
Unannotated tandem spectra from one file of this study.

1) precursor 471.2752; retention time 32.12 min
BIG PEAKS (over 50%) at m/z 471.2748.
SMALL PEAKS (up to 10%) at m/z 207.0276 / 205.0139 / 208.0341 / 443.2784.
